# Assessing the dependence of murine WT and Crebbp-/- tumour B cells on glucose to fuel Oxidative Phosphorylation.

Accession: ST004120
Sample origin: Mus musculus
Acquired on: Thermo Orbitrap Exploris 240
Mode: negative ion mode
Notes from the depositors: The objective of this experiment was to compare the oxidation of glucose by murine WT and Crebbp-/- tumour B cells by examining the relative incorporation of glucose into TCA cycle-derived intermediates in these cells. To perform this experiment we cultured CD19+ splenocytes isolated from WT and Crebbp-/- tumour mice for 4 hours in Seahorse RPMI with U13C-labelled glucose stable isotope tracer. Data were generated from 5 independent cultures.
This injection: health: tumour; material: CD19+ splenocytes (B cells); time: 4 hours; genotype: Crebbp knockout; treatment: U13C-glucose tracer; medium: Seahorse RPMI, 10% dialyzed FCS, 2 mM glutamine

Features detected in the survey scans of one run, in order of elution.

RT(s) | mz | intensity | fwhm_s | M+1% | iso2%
904 | 824.749 | 9.0e4 | 4 | - | -
905 | 746.755 | 2.7e5 | 11 | - | -
905 | 377.983 | 1.7e5 | 5 | - | -
905 | 844.077 | 1.6e5 | 4 | - | -
905 | 795.416 | 1.4e5 | 3 | - | -
905 | 750.763 | 1.2e5 | 8 | - | -
906 | 655.289 | 3.4e5 | 8 | - | -
906 | 788.089 | 2.6e5 | 11 | - | -
906 | 717.446 | 2.4e5 | 11 | - | -
906 | 754.417 | 2.3e5 | 18 | 116 | -
906 | 830.737 | 1.9e5 | 17 | - | -
906 | 400.844 | 1.9e5 | 6 | - | -
906 | 266.929 | 1.7e5 | 22 | - | -
906 | 874.047 | 1.5e5 | 7 | - | -
906 | 264.908 | 1.5e5 | 6 | - | -
906 | 336.895 | 1.4e5 | 14 | - | -
906 | 864.743 | 1.4e5 | 13 | - | -
906 | 162.953 | 1.3e5 | 12 | - | -
906 | 860.715 | 1.2e5 | 12 | - | -
907 | 769.770 | 5.7e5 | 8 | - | -
907 | 416.899 | 5.1e5 | 13 | - | -
907 | 633.294 | 5.1e5 | 11 | - | -
907 | 739.258 | 4.5e5 | 10 | 77 | -
907 | 482.871 | 3.9e5 | 12 | - | -
907 | 719.096 | 3.5e5 | 9 | - | -
907 | 187.955 | 2.8e5 | 14 | - | -
907 | 102.990 | 2.8e5 | 17 | - | -
907 | 789.739 | 2.7e5 | 8 | 82 | -
907 | 374.889 | 2.4e5 | 13 | - | -
907 | 253.927 | 2.3e5 | 14 | - | -
907 | 268.963 | 2.1e5 | 10 | - | -
907 | 792.741 | 2.0e5 | 18 | - | -
907 | 355.902 | 1.9e5 | 8 | - | -
907 | 269.958 | 1.6e5 | 14 | - | -
907 | 661.452 | 1.6e5 | 13 | - | -
907 | 311.892 | 1.6e5 | 14 | - | -
907 | 246.930 | 1.4e5 | 6 | - | -
907 | 454.876 | 1.4e5 | 15 | - | -
907 | 747.090 | 1.2e5 | 7 | - | -
907 | 74.962 | 1.2e5 | 17 | - | -
907 | 352.946 | 1.0e5 | 15 | - | -
908 | 754.082 | 8.1e5 | 15 | - | -
908 | 228.939 | 7.1e5 | 10 | - | -
908 | 760.752 | 6.4e5 | 14 | - | -
908 | 537.832 | 5.5e5 | 7 | - | -
908 | 663.806 | 4.5e5 | 7 | - | -
908 | 454.352 | 4.4e5 | 8 | 35 | -
908 | 228.937 | 4.2e5 | 10 | - | -
908 | 526.841 | 3.7e5 | 7 | - | -
908 | 100.002 | 3.5e5 | 13 | - | -
908 | 303.909 | 3.3e5 | 10 | - | -
908 | 190.955 | 3.2e5 | 14 | - | -
908 | 344.877 | 3.2e5 | 5 | - | -
908 | 833.743 | 3.2e5 | 13 | - | -
908 | 400.882 | 3.1e5 | 7 | - | -
908 | 408.884 | 2.8e5 | 7 | - | -
908 | 83.725 | 2.8e5 | 12 | - | -
908 | 774.749 | 2.7e5 | 15 | - | -
908 | 730.785 | 2.7e5 | 8 | - | -
908 | 652.815 | 2.5e5 | 9 | - | -
908 | 387.878 | 2.5e5 | 9 | - | -
908 | 610.824 | 2.4e5 | 9 | - | -
908 | 732.427 | 2.3e5 | 14 | 88 | -
908 | 79.863 | 2.3e5 | 11 | - | -
908 | 282.940 | 2.3e5 | 13 | - | -
908 | 73.726 | 2.2e5 | 6 | - | -
908 | 158.944 | 2.1e5 | 12 | - | -
908 | 838.391 | 1.9e5 | 12 | - | -
908 | 845.392 | 1.9e5 | 17 | 90 | -
908 | 352.862 | 1.9e5 | 13 | - | -
908 | 886.726 | 1.5e5 | 12 | - | -
908 | 399.870 | 1.4e5 | 7 | - | -
908 | 392.855 | 1.4e5 | 12 | - | -
908 | 306.922 | 1.3e5 | 9 | - | -
908 | 402.882 | 1.3e5 | 11 | - | -
908 | 468.855 | 1.3e5 | 12 | - | -
908 | 224.999 | 1.3e5 | 9 | - | -
908 | 228.884 | 1.2e5 | 13 | - | -
909 | 613.298 | 7.4e5 | 10 | - | -
909 | 242.948 | 7.2e5 | 11 | - | -
909 | 758.754 | 6.3e5 | 10 | - | -
909 | 568.832 | 5.8e5 | 7 | - | -
909 | 674.797 | 5.3e5 | 10 | - | -
909 | 813.734 | 5.1e5 | 12 | - | -
909 | 579.824 | 5.0e5 | 9 | - | -
909 | 780.762 | 4.7e5 | 13 | - | -
909 | 632.806 | 4.6e5 | 11 | - | -
909 | 91.637 | 4.5e5 | 11 | - | -
909 | 727.779 | 3.9e5 | 10 | - | -
909 | 182.989 | 3.7e5 | 15 | - | -
909 | 315.402 | 3.6e5 | 7 | - | -
909 | 694.806 | 3.4e5 | 8 | - | -
909 | 359.891 | 3.4e5 | 9 | - | -
909 | 462.868 | 3.4e5 | 5 | - | -
909 | 860.381 | 3.3e5 | 14 | - | -
909 | 293.920 | 3.3e5 | 12 | - | -
909 | 136.983 | 3.2e5 | 13 | - | -
909 | 82.975 | 3.0e5 | 14 | - | -
909 | 100.218 | 3.0e5 | 6 | - | -
909 | 420.864 | 2.9e5 | 7 | - | -
